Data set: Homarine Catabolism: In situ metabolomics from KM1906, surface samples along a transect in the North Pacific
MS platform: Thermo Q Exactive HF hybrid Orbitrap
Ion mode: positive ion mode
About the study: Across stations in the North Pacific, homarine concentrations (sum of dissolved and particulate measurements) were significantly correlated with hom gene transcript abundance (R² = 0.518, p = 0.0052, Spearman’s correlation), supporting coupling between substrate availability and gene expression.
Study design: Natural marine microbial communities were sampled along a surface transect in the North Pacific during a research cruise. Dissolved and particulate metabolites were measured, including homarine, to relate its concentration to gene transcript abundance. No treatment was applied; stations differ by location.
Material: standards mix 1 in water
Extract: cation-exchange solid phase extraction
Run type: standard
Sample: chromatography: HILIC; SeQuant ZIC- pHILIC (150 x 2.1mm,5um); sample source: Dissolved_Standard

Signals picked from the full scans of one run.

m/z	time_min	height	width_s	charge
84.064	8.54	6.0e4	46	-
284.295	8.54	4.1e4	58	-
113.071	8.54	3.4e4	13	-
97.051	8.54	2.9e4	11	-
87.064	8.54	2.6e4	13	-
361.075	8.56	7.5e4	23	-
680.481	8.56	4.4e4	19	-
159.031	8.56	4.4e4	37	-
181.122	8.56	4.3e4	24	-
127.075	8.56	4.1e4	68	-
108.045	8.56	3.9e4	13	-
277.129	8.56	3.3e4	6	-
663.455	8.56	3.2e4	22	-
260.150	8.56	3.0e4	7	-
181.159	8.56	2.8e4	12	-
334.310	8.56	2.6e4	7	-
97.040	8.57	8.0e4	13	-
111.056	8.57	5.3e4	34	-
244.118	8.57	4.8e4	58	-
332.186	8.57	4.3e4	11	-
105.070	8.57	4.1e4	15	-
371.327	8.57	3.9e4	27	-
160.023	8.57	2.8e4	14	-
66.035	8.57	2.4e4	7	-
278.103	8.59	8.5e4	15	-
121.085	8.59	6.2e4	16	-
213.185	8.59	4.8e4	10	-
169.086	8.59	4.7e4	26	-
147.081	8.59	4.1e4	32	-
123.056	8.59	4.0e4	24	-
107.061	8.59	3.9e4	14	-
224.100	8.59	3.0e4	17	-
239.128	8.59	2.9e4	56	-
178.058	8.59	2.9e4	16	-
373.107	8.61	7.5e4	14	-
345.101	8.61	4.2e4	15	-
234.185	8.61	4.1e4	58	-
294.155	8.61	4.1e4	59	-
138.066	8.61	4.0e4	14	-
84.045	8.61	3.6e4	6	-
